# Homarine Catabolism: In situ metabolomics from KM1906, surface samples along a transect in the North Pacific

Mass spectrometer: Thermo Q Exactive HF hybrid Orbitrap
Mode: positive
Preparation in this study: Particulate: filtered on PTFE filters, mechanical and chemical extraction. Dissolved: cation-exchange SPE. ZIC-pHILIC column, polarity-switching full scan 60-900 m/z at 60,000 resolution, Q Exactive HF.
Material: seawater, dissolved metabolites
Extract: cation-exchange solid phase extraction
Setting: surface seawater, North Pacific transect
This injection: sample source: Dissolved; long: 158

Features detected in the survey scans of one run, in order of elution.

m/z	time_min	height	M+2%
115.050	2.73	1.8e4	-
143.107	2.75	2.7e4	-
302.305	2.77	1.9e4	-
104.107	2.77	1.7e4	-
318.300	2.77	1.7e4	-
268.154	2.77	1.5e4	-
117.066	2.78	1.9e4	-
381.384	2.80	2.2e4	-
139.075	2.80	1.7e4	-
187.126	2.81	2.3e4	-
228.123	2.81	1.7e4	-
188.092	2.81	1.6e4	-
141.113	2.84	8.5e4	-
333.043	2.84	3.5e4	-
322.910	2.84	1.9e4	-
183.102	2.84	1.5e4	-
396.916	2.86	4.2e4	-
116.053	2.86	2.3e4	-
137.035	2.86	2.1e4	-
198.149	2.86	2.1e4	-
131.090	2.86	1.9e4	-
202.144	2.91	1.9e4	-
189.148	2.91	1.7e4	-
384.146	2.91	1.5e4	-
155.045	2.92	2.4e4	-
153.057	2.92	2.0e4	-
258.086	2.92	1.8e4	-
191.013	2.92	1.7e4	-
257.153	2.94	5.1e4	-
263.042	2.94	2.4e4	-
521.359	2.94	2.3e4	-
234.134	2.94	2.0e4	-
208.181	2.94	1.9e4	-
168.123	2.94	1.8e4	-
184.097	2.94	1.7e4	-
343.154	2.94	1.7e4	-
275.277	2.94	1.6e4	-
169.097	2.94	1.6e4	-
239.149	2.94	1.5e4	-
203.139	2.94	1.5e4	-
